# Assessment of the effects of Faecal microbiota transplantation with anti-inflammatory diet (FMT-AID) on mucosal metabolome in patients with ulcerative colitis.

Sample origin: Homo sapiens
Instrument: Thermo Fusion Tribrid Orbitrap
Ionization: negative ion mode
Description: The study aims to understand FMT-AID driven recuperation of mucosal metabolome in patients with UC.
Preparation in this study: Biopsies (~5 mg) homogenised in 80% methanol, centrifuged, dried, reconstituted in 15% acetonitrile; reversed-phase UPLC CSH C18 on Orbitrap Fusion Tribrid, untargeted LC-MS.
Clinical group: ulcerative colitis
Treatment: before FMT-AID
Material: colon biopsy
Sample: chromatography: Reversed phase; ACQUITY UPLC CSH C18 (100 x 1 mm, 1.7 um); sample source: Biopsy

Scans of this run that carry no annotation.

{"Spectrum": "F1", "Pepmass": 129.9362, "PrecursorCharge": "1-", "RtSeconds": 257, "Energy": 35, "peaks": [[61.9878, 100], [88.0396, 38], [69.0760, 10], [97.9305, 10]]}

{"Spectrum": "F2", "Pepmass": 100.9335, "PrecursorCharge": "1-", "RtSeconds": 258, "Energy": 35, "peaks": [[80.4115, 100], [63.3788, 94], [71.0458, 87], [55.2370, 83], [58.9084, 79], [60.4020, 77], [61.7685, 75]]}

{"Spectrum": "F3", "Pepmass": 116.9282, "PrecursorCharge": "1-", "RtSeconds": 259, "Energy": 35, "peaks": [[99.9251, 100], [116.9278, 37]]}

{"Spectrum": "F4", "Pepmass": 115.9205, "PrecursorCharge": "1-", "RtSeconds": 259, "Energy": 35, "peaks": [[99.9251, 100], [115.9199, 68], [70.7932, 8], [53.9761, 8], [72.1321, 7], [96.3419, 6], [55.7820, 6]]}

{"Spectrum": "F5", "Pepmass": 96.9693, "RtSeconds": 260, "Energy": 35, "peaks": [[78.9584, 100], [79.9568, 85], [82.9087, 4], [51.9532, 3]]}

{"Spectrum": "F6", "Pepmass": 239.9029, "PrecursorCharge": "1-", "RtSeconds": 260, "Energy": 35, "peaks": [[110.0239, 100], [167.9169, 97], [151.9225, 71], [227.8576, 69], [221.0118, 69], [176.2244, 68], [145.0894, 65], [72.0270, 61]]}

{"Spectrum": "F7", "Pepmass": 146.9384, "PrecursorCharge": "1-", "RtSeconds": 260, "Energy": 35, "peaks": [[61.9878, 100], [88.1017, 14], [102.9310, 11], [52.9120, 9]]}

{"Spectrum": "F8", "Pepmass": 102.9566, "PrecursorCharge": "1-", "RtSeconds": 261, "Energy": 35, "peaks": [[97.6947, 100], [68.9323, 98], [60.3099, 95], [59.1561, 93], [66.3776, 92], [62.9723, 87]]}

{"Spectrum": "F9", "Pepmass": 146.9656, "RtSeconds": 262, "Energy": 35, "peaks": [[61.9878, 100], [102.9311, 21], [91.4640, 14], [113.3405, 13], [62.3640, 13], [56.3225, 13], [52.9622, 13], [55.2632, 13], [58.8702, 13], [50.4309, 13], [52.2599, 12], [63.3414, 12], [54.1987, 11]]}

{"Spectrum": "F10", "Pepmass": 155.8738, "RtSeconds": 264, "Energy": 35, "peaks": [[155.8731, 100], [53.1474, 55], [138.0628, 53], [123.0484, 51], [52.2768, 51], [75.2537, 49], [50.5482, 49], [70.1825, 46], [122.7627, 46], [71.2361, 45], [92.3529, 45], [88.6505, 43], [58.5452, 42]]}

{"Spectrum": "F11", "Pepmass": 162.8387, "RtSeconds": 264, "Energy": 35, "peaks": [[162.8375, 100], [107.0227, 72], [119.0496, 65], [160.1463, 63], [65.0831, 56]]}

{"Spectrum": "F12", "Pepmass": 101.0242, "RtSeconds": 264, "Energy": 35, "peaks": [[101.0235, 100], [69.8977, 79], [59.0167, 77], [70.0684, 72]]}

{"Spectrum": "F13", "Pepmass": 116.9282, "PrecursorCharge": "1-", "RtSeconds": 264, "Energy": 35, "peaks": [[99.9251, 100], [116.9278, 88], [73.0289, 6], [100.9250, 3]]}

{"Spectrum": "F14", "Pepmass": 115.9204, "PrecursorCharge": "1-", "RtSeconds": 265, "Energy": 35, "peaks": [[99.9251, 100], [115.9200, 71], [63.2458, 7], [101.6226, 7], [65.4381, 6], [81.7996, 6], [63.3916, 6]]}

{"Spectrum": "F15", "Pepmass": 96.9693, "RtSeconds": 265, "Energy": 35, "peaks": [[78.9584, 100], [79.9567, 86], [63.4436, 4], [77.5016, 3], [86.3267, 3], [85.5544, 3], [51.4061, 3], [68.1709, 3]]}

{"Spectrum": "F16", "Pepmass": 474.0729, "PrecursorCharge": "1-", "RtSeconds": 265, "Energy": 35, "peaks": [[265.0030, 100], [218.9976, 40], [221.0132, 18], [126.9355, 10], [237.0080, 9], [175.0081, 7], [145.9297, 6], [382.0604, 6], [82.9457, 5], [101.9401, 4], [216.9820, 4], [338.0707, 4], [384.0759, 3]]}

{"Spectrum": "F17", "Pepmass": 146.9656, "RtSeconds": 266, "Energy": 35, "peaks": [[61.9878, 100], [146.9656, 12], [102.9314, 12], [102.9481, 11], [141.1734, 11], [65.8879, 8], [58.9794, 8]]}

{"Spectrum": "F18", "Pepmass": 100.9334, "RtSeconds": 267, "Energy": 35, "peaks": [[60.9238, 100], [90.6886, 98], [72.6720, 97], [51.9612, 97], [83.0208, 95], [58.6018, 94], [91.6094, 94], [72.5725, 94], [97.6383, 94], [63.1741, 93], [75.2770, 92], [68.1887, 85], [89.4593, 80]]}

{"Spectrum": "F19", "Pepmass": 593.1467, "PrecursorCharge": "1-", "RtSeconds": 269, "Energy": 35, "peaks": [[384.0761, 100], [265.0028, 35], [221.0135, 10], [218.9982, 9], [60.9349, 9], [547.8434, 9], [90.8822, 8], [319.7718, 8], [318.9843, 8], [68.9506, 7]]}

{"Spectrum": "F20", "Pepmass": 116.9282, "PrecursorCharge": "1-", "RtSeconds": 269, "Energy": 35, "peaks": [[99.9251, 100], [116.9278, 92], [73.0288, 5], [100.9250, 3]]}

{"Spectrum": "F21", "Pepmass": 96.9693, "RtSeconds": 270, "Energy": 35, "peaks": [[78.9585, 100], [79.9567, 78]]}

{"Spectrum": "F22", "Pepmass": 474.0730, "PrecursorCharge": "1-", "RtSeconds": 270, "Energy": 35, "peaks": [[265.0032, 100], [218.9975, 50], [221.0129, 21], [237.0081, 15], [126.9354, 15], [218.7691, 9], [195.9117, 8], [338.0692, 8], [322.9727, 8], [382.0609, 7], [96.9598, 7], [93.0379, 7], [213.8067, 7]]}

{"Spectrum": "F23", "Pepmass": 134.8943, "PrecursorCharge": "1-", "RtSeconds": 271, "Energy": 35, "peaks": [[134.8936, 100], [92.0247, 43], [99.9250, 38], [89.0236, 18], [68.9886, 12], [66.0454, 11], [58.9486, 11], [58.0574, 11]]}

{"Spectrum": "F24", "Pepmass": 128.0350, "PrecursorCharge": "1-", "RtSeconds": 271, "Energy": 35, "peaks": [[128.0346, 100], [95.3790, 46], [66.1208, 44], [98.6152, 42], [119.5776, 40], [54.2534, 39], [51.6264, 37], [56.3030, 37], [69.2445, 33]]}

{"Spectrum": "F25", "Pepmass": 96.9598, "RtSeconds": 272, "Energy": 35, "peaks": [[96.9594, 100], [78.9584, 47], [79.9567, 36]]}

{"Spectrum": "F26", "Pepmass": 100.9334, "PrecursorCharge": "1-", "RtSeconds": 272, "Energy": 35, "peaks": [[60.8879, 100], [86.3834, 100], [90.5691, 95], [97.2746, 87], [87.3432, 87], [90.3641, 85]]}

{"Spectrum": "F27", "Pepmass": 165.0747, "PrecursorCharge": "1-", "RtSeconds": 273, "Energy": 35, "peaks": [[96.9594, 100], [96.9689, 27], [78.9585, 21], [136.9314, 7], [148.0477, 5], [79.9567, 3]]}

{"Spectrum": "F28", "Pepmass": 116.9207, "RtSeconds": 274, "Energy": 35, "peaks": [[99.9251, 100], [73.0287, 5], [100.9251, 4]]}

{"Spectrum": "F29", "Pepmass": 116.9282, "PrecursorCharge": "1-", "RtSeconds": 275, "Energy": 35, "peaks": [[99.9251, 100], [116.9277, 96], [73.0288, 5], [100.9250, 3]]}

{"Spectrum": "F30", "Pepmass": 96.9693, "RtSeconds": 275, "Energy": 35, "peaks": [[78.9585, 100], [79.9567, 85]]}

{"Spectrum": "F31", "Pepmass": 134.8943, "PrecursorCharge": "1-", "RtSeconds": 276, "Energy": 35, "peaks": [[134.8937, 100], [92.0247, 43], [99.9250, 35], [89.0238, 15], [68.9543, 12]]}

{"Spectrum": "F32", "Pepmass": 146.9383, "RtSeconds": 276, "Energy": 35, "peaks": [[61.9878, 100], [102.9312, 19], [141.1579, 10], [143.9563, 9], [140.1401, 9], [140.1092, 8], [63.0166, 8], [64.0430, 8]]}

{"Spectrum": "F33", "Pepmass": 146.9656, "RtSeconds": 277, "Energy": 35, "peaks": [[61.9878, 100], [102.9311, 30], [105.6339, 9], [115.8235, 9], [50.3849, 8], [110.7157, 8], [58.6170, 8], [102.9595, 8], [95.7025, 7], [104.3134, 7], [98.3423, 7], [90.6682, 7]]}

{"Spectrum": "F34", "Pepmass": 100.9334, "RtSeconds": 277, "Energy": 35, "peaks": [[79.3791, 100], [61.0471, 99], [89.3704, 98], [97.0986, 95], [82.1114, 92], [53.4663, 85]]}

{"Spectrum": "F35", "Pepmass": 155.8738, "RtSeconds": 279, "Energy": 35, "peaks": [[155.8730, 100], [79.9768, 18], [56.0802, 16], [137.9948, 15]]}

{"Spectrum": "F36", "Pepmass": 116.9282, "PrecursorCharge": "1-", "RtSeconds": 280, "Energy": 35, "peaks": [[99.9251, 100], [116.9278, 88], [73.0289, 4], [100.9252, 3]]}

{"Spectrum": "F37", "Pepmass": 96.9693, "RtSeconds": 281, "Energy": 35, "peaks": [[78.9585, 100], [79.9568, 84]]}

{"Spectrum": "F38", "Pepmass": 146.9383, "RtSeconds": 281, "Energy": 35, "peaks": [[61.9878, 100], [102.9312, 30], [67.0996, 9], [80.0786, 8], [71.0408, 8], [126.9137, 7]]}

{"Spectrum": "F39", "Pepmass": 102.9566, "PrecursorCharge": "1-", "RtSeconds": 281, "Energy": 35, "peaks": [[84.3338, 100], [53.4084, 83], [73.4238, 75], [82.4314, 71], [99.2713, 67]]}

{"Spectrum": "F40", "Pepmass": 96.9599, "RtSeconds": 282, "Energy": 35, "peaks": [[96.9594, 100], [78.9585, 38], [79.9568, 35], [61.0576, 1]]}
